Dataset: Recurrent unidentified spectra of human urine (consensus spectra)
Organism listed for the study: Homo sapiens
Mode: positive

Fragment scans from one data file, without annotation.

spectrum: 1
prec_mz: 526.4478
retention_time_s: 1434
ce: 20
ions:
  526.447: 100
  199.134: 22
  283.263: 21
  178.229: 10
  357.147: 6
  133.086: 5
  382.940: 4
  154.203: 4
  420.784: 4
  511.532: 4
  177.113: 4
  59.979: 4
  395.840: 4
  130.905: 3

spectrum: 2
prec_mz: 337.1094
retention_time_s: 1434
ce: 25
ions:
  198.968: 100
  281.047: 92
  337.110: 90
  299.056: 44
  308.901: 39
  272.867: 39
  249.852: 33
  180.958: 29
  80.948: 26
  216.979: 20
  221.984: 16
  250.850: 12
  90.977: 11
  218.906: 11
  254.856: 11
  255.030: 10
  162.947: 9
  273.848: 8
  290.877: 8
  273.866: 8
  200.894: 7
  231.842: 7

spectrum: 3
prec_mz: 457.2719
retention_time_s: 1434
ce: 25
ions:
  457.273: 100

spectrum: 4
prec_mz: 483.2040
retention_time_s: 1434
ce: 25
ions:
  337.109: 100
  483.204: 66
  355.120: 21
  281.047: 14
  80.948: 14
  178.228: 12
  90.977: 7
  373.843: 6
  51.068: 6
  442.785: 6
  425.705: 6
  67.962: 6
  54.995: 6
  340.655: 6
  442.822: 6
  210.155: 6
  403.418: 6
  309.679: 5
  431.308: 5
  118.973: 4
  56.997: 4
  376.352: 4

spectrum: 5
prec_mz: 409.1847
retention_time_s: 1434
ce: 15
ions:
  409.184: 100
  386.801: 6
  340.864: 5
  278.892: 4
  80.948: 4
  139.044: 3
  345.796: 3
  168.918: 3
  60.909: 3
  338.930: 3
  178.212: 3
  208.143: 3
  350.891: 3
  386.908: 3
  341.727: 2
  191.820: 2
  71.954: 1
  291.941: 1
  100.006: 1

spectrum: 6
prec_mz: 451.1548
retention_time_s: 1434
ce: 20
ions:
  428.141: 100
  446.152: 66
  451.158: 20
  446.189: 7
  410.133: 6
  345.798: 5
  332.879: 5
  423.137: 5
  202.153: 5
  356.950: 5
  220.759: 5
  54.934: 4
  142.180: 4
  98.965: 4
  309.282: 4
  214.947: 4
  124.969: 2

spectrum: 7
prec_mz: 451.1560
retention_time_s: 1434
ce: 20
ions:
  428.141: 100
  446.152: 61
  451.159: 22
  410.132: 11
  446.189: 9
  428.178: 5
  284.775: 4
  315.828: 4
  135.150: 4
  387.115: 4
  81.070: 3
  281.251: 3
  235.263: 3
  333.279: 3
  326.691: 3
  372.697: 3
  212.140: 3
  100.116: 2

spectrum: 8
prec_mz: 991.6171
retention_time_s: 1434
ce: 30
ions:
  991.616: 100
  286.986: 8
  89.054: 3
  370.939: 2
  71.080: 1
  133.080: 1
  905.505: 1
  90.057: 1
  87.038: 1
  320.961: 1

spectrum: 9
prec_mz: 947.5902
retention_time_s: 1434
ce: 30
ions:
  947.590: 100
  89.054: 2
  320.962: 2
  302.961: 2
  286.986: 2
  133.081: 1
  87.039: 1
  71.080: 1
  90.058: 1

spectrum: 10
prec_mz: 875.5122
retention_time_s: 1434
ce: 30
ions:
  875.512: 100
  184.072: 20
  298.982: 9
  313.273: 7
  339.288: 4
  280.972: 4
  283.018: 4
  311.294: 3
  95.085: 3
  233.069: 3
  57.069: 3
  316.994: 3
  71.085: 2
  85.100: 2
  81.069: 2
  97.100: 2
  341.305: 2
  277.094: 2
  321.209: 2
  109.100: 2
  133.085: 2
  314.276: 2

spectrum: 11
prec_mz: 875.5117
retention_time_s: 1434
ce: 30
ions:
  875.511: 100
  815.512: 2
  277.092: 2
  816.516: 1
  251.076: 1
  233.065: 1
  817.517: 1
  311.290: 1
  89.055: 1
  298.980: 1
  207.049: 1
  321.118: 1

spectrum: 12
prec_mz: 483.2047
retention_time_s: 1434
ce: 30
ions:
  337.109: 100
  355.120: 26
  281.046: 17
  80.948: 13
  90.977: 10
  378.135: 9
  299.058: 7
  483.204: 6
  343.124: 5
  275.704: 5
  62.967: 5
  183.809: 5
  305.307: 5
  293.845: 5
  437.404: 5
  126.149: 5
  234.867: 4
  440.850: 4
  337.783: 4
  107.973: 3

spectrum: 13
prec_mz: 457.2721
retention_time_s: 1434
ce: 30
ions:
  457.273: 100

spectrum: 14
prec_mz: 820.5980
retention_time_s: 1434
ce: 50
ions:
  89.055: 100
  87.040: 18
  133.082: 9
  57.065: 4
  73.060: 3
  71.081: 3
  107.066: 2
  114.062: 2
  73.024: 2
  130.082: 2
  164.917: 1
  59.045: 1
  90.059: 1
  85.097: 1

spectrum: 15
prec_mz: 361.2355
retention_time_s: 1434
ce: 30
ions:
  361.236: 100
  80.948: 4
  90.977: 4
  82.945: 2
  184.889: 2
  358.158: 1
  92.886: 1
  266.890: 1
  311.291: 1
  91.054: 1
  310.332: 1
  249.110: 1
  314.805: 1
  270.895: 1
  149.999: 1
  339.960: 1
  137.938: 1
  57.074: 1

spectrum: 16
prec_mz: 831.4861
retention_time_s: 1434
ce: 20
ions:
  831.486: 100
  184.072: 3
  283.017: 3
  101.058: 2
  355.069: 1
  133.084: 1
  311.293: 1
  89.058: 1

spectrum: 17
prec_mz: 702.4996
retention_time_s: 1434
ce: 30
ions:
  227.200: 100
  89.059: 15
  133.085: 9
  228.203: 8
  87.043: 2
  333.203: 1
  177.111: 1
  184.072: 1

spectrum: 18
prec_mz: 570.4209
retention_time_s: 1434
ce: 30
ions:
  227.200: 100
  89.059: 9
  228.203: 8
  133.085: 6
  86.059: 2
  177.111: 1

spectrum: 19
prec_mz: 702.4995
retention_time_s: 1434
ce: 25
ions:
  227.200: 100
  89.059: 14
  133.085: 12
  228.203: 7
  177.111: 3
  271.226: 2
  87.043: 1

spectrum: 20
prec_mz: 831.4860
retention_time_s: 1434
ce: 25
ions:
  831.486: 100
  184.072: 4
  101.058: 3
  283.018: 2
  89.058: 1
  311.293: 1
  355.069: 1

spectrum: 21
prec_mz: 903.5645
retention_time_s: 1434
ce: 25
ions:
  903.564: 100
  286.987: 6
  341.303: 2
  89.056: 2
  133.083: 1
  184.071: 1
  339.287: 1
  87.040: 1

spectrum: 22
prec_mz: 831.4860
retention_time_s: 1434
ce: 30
ions:
  831.486: 100
  184.072: 6
  283.017: 4
  101.059: 3
  277.095: 2
  233.068: 2
  311.293: 1
  89.058: 1
  59.048: 1

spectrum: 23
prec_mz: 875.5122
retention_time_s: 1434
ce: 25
ions:
  875.512: 100
  184.072: 6
  313.272: 3
  283.017: 2
  311.293: 2
  339.288: 1
  298.983: 1
  133.084: 1
  89.057: 1

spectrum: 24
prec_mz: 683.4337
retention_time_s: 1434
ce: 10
ions:
  683.433: 100

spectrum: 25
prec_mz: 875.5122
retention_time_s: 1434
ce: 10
ions:
  875.512: 100

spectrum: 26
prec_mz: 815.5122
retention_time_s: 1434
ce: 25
ions:
  815.512: 100
  184.071: 4
  89.057: 2
  133.083: 1
  121.062: 1

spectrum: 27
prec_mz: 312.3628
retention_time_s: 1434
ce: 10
ions:
  312.363: 100
  248.901: 1

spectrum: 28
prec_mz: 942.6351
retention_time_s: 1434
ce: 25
ions:
  89.054: 100
  133.081: 75
  87.039: 36
  291.228: 34
  71.080: 24
  247.201: 22
  177.107: 19
  131.065: 13
  85.096: 12
  57.065: 8
  175.092: 8
  147.076: 7
  121.060: 6
  165.086: 6
  149.091: 5
  273.217: 5
  117.086: 4
  191.102: 4
  73.060: 4
  163.107: 3
  193.118: 3
  209.113: 3

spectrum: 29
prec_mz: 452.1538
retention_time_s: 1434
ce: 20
ions:
  429.139: 100
  447.151: 23
  452.155: 16
  411.129: 11
  317.196: 7
  163.133: 5
  80.948: 4
  447.187: 4
  145.122: 4
  406.123: 3
  90.977: 1
  443.157: 1
  424.130: 1
  217.107: 1

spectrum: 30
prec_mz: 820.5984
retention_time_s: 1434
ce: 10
ions:
  820.598: 100
  635.383: 12
  803.572: 2
  133.082: 2
  177.108: 1
  636.387: 1
  89.055: 1
  221.135: 1

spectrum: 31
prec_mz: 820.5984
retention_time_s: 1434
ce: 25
ions:
  89.055: 100
  133.082: 89
  177.108: 28
  87.040: 14
  131.066: 7
  221.135: 5
  175.093: 4
  134.085: 2
  73.060: 2
  117.087: 2
  635.383: 2
  130.082: 2
  107.066: 1
  90.059: 1
  265.161: 1
  114.062: 1

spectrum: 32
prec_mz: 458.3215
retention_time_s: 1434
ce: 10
ions:
  449.808: 100
  450.310: 45
  386.738: 43
  458.321: 41
  441.321: 34
  71.085: 23
  85.101: 18
  387.240: 16
  450.811: 10
  57.069: 8
  315.180: 7
  442.324: 6
  133.085: 5
  89.059: 4
  378.225: 3
  387.741: 3
  177.112: 2
  291.232: 2
  221.138: 2
  352.750: 1

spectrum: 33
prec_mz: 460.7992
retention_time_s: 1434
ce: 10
ions:
  460.800: 100
  452.286: 60
  452.788: 25
  389.215: 24
  389.717: 8
  71.084: 7
  453.289: 6
  85.099: 6
  57.068: 2
  451.313: 1
  127.146: 1
  443.327: 1
  133.084: 1
  390.218: 1
  291.231: 1
  89.058: 1

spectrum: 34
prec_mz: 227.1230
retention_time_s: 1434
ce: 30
ions:
  114.066: 100
  119.975: 7
  117.979: 5
  163.964: 3
  163.939: 2
  118.967: 2
  181.949: 2
  184.098: 1
  86.071: 1
  118.982: 1

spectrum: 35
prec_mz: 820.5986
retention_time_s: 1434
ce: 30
ions:
  89.055: 100
  133.082: 56
  87.040: 14
  177.108: 10
  131.066: 4
  73.060: 2
  175.092: 2
  107.066: 1
  130.082: 1
  90.059: 1
  134.085: 1
  71.081: 1

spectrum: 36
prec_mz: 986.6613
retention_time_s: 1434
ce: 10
ions:
  986.661: 100
  133.081: 5
  177.107: 4
  969.635: 4
  175.092: 3
  89.054: 2
  131.065: 2
  221.134: 2
  291.228: 2
  335.254: 2
  309.186: 1
  87.039: 1
  353.213: 1
  219.118: 1
  397.239: 1
  441.265: 1
  265.160: 1
  485.291: 1
  529.319: 1
  283.171: 1
  317.243: 1
  263.144: 1

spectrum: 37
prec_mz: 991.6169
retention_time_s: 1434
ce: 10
ions:
  991.616: 100
  990.678: 1

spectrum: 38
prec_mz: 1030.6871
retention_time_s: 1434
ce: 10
ions:
  1030.687: 100
  133.081: 6
  177.107: 4
  175.091: 3
  89.054: 3
  291.227: 2
  87.038: 2
  335.254: 2
  131.064: 2
  219.118: 2
  221.133: 2
  1013.661: 2
  397.239: 2
  353.213: 2
  309.186: 1
  485.292: 1
  441.266: 1
  265.159: 1
  529.317: 1

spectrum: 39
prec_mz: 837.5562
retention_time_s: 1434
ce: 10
ions:
  837.556: 100
  133.082: 74
  177.108: 56
  175.092: 33
  89.055: 33
  131.066: 27
  291.229: 26
  221.135: 22
  335.255: 22
  87.040: 19
  309.188: 17
  219.119: 17
  265.161: 15
  353.214: 15
  397.241: 12
  441.267: 9
  317.244: 7
  283.172: 7
  485.294: 7
  255.156: 7
  263.146: 6
  235.129: 6

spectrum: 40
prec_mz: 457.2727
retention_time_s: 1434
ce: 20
ions:
  457.273: 100

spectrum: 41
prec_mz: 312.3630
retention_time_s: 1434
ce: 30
ions:
  312.363: 100
  60.081: 1

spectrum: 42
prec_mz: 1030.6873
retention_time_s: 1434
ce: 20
ions:
  133.081: 100
  89.054: 86
  177.107: 43
  87.038: 40
  291.227: 35
  131.065: 23
  175.091: 21
  71.080: 15
  247.201: 13
  85.096: 11
  221.134: 9
  335.254: 8
  219.118: 7
  273.217: 7
  117.086: 6
  317.243: 5
  165.086: 5
  211.128: 4
  191.102: 4
  265.160: 4
  255.155: 4
  57.064: 4

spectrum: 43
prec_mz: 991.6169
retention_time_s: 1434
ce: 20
ions:
  991.616: 100
  89.054: 3
  133.081: 3
  370.939: 1
  177.107: 1
  87.038: 1
  134.084: 1
  286.986: 1
  71.080: 1
  90.057: 1
  292.230: 1
  178.110: 1
  131.065: 1

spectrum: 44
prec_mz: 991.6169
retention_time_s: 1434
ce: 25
ions:
  991.616: 100
  286.986: 4
  89.054: 3
  133.081: 2
  370.939: 2
  87.038: 1

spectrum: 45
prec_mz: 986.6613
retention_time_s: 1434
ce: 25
ions:
  89.054: 100
  133.081: 71
  87.039: 37
  291.228: 28
  71.080: 23
  247.201: 21
  177.107: 18
  85.096: 16
  131.065: 12
  175.092: 7
  147.075: 6
  57.064: 6
  165.086: 6
  121.060: 5
  273.217: 4
  117.086: 4
  149.091: 4
  73.059: 4
  191.102: 3
  193.118: 3
  289.248: 2
  221.134: 2

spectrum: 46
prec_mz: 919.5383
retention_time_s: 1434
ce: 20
ions:
  919.538: 100
  859.537: 2
  860.543: 1
  311.291: 1
  133.081: 1
  89.055: 1

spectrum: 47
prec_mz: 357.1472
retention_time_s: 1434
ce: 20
ions:
  357.147: 100
  220.935: 5
  115.964: 3
  288.922: 2
  90.977: 2
  310.900: 2
  80.948: 2
  333.852: 2
  333.825: 1
  321.122: 1
  334.824: 1
  315.841: 1

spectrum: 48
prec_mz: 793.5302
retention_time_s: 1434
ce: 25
ions:
  89.055: 100
  133.082: 65
  87.040: 33
  291.229: 27
  71.081: 25
  247.202: 22
  85.097: 18
  177.109: 12
  131.066: 10
  57.065: 8
  121.061: 8
  165.087: 7
  147.077: 7
  175.093: 5
  149.092: 5
  273.218: 4
  191.103: 3
  193.119: 3
  73.061: 3
  289.250: 3
  117.087: 3
  163.108: 2

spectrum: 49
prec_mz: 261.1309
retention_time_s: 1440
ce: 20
ions:
  261.131: 100

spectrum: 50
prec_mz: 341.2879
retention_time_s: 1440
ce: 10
ions:
  341.287: 100
  300.878: 65
  323.277: 48
  318.889: 37
  80.948: 15
  299.893: 11
  335.863: 11
  317.853: 10
  294.836: 9
  312.848: 8
  152.947: 8
  336.862: 7
  317.954: 7
  299.945: 6
  178.225: 4
  318.800: 4
  317.908: 4
  318.910: 4
  300.941: 4
  277.882: 4
  318.850: 3
  317.802: 3

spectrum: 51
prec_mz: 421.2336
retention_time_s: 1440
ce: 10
ions:
  421.233: 100
  216.923: 13
  226.952: 12
  228.998: 6
  352.897: 6
  271.995: 4
  230.993: 3
  239.148: 3
  352.944: 3
  80.948: 2
  398.828: 2
  97.919: 2
  352.991: 2
  75.060: 2
  353.835: 2
  73.914: 2
  189.974: 2
  373.875: 1
  53.944: 1

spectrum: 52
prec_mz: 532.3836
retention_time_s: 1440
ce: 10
ions:
  532.385: 100
  515.357: 31
  178.226: 16
  173.078: 9
  287.002: 5
  117.993: 5
  445.112: 5
  496.677: 5
  335.047: 5
  74.877: 4
  513.248: 4

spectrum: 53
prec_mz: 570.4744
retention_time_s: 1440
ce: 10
ions:
  570.473: 100
  293.342: 2
  291.319: 2
  215.129: 2
  430.690: 2
  350.767: 2
  562.989: 2
  412.461: 2
  398.671: 2
  75.895: 2
  121.953: 1
  106.945: 1
  131.120: 1
  185.127: 1

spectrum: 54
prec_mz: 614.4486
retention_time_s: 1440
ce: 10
ions:
  614.444: 100
  227.201: 30
  597.421: 18
  178.229: 12
  173.078: 9
  127.130: 5
  415.254: 5
  460.281: 5
  270.860: 5
  408.122: 5
  111.130: 5
  189.821: 4
  186.926: 4
  82.975: 4
  501.681: 4
  256.954: 4
  393.424: 4
  165.122: 4
  113.895: 4
  126.093: 3
  506.931: 3
  76.929: 3

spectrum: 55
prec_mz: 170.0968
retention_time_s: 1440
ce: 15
ions:
  170.097: 100
  95.013: 2
  124.040: 1
  92.050: 1
  147.025: 1
  128.951: 1
  93.058: 1
  119.957: 1

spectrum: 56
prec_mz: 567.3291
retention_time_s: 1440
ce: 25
ions:
  567.330: 100
  256.986: 3
  470.257: 3
  214.964: 2
  452.248: 2
  488.268: 1
  255.990: 1
  184.073: 1
  196.954: 1
  255.952: 1

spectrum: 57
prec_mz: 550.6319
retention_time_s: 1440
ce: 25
ions:
  550.630: 100
  60.082: 4
  185.887: 4
  515.161: 3
  262.174: 3
  85.907: 3
  103.889: 3
  373.358: 3
  314.292: 3
  137.095: 3
  307.883: 2
  180.922: 2

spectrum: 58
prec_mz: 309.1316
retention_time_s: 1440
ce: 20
ions:
  309.131: 100
  262.875: 25
  244.865: 19
  90.977: 14
  257.877: 13
  285.870: 10
  280.887: 4
  226.854: 4
  280.906: 4
  80.948: 4
  263.876: 3
  261.878: 3
  178.227: 3
  267.882: 3
  89.060: 3
  285.893: 3
  220.906: 3
  226.912: 3
  84.960: 2
  221.906: 2
  223.872: 2
  140.962: 2

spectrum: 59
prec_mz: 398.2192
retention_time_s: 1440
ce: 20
ions:
  357.148: 100
  375.184: 28
  339.183: 25
  313.131: 13
  357.173: 13
  199.027: 13
  373.189: 8
  357.194: 7
  357.232: 6
  213.042: 6
  217.037: 5
  189.005: 5
  355.179: 5
  337.168: 5
  203.021: 4
  178.227: 4
  351.780: 4
  199.073: 4
  352.779: 4
  380.210: 4
  340.181: 4
  333.827: 4

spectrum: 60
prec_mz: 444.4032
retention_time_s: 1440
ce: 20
ions:
  444.405: 100
  311.295: 43
  276.103: 34
  90.977: 12
  232.929: 7
  80.948: 6
  394.831: 5
  435.203: 4
  238.906: 4
  414.902: 4
  250.938: 4
  372.971: 4
  418.818: 4
  277.184: 4
  194.842: 3
  73.887: 3
  263.914: 3
  63.937: 3
  238.038: 3
  356.285: 3
  431.205: 3
  393.659: 3

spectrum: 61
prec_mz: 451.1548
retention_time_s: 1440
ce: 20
ions:
  428.141: 100
  446.151: 59
  451.156: 24
  410.129: 15
  133.086: 7
  423.135: 7
  428.177: 7
  442.157: 6
  178.215: 6
  80.948: 6
  89.060: 6
  446.189: 5
  410.011: 5
  90.977: 4
  356.076: 4
  82.945: 4
  139.088: 3
  247.100: 3
  118.074: 3
  107.967: 3
  328.215: 3
  72.102: 3

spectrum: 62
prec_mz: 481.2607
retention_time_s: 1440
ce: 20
ions:
  481.263: 100
  89.060: 5
  133.086: 4
  458.169: 4
  345.239: 4
  458.382: 4
  128.164: 4
  150.812: 4
  378.317: 3
  265.945: 3
  474.060: 3
  63.977: 3
  299.123: 3
  261.706: 3
  53.084: 2

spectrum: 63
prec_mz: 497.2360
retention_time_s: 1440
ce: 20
ions:
  497.237: 100
  329.132: 6
  357.147: 6
  487.006: 5
  77.882: 5
  401.960: 5
  80.948: 5
  160.028: 5
  301.915: 5
  344.175: 4
  60.052: 4
  338.658: 4
  73.038: 4
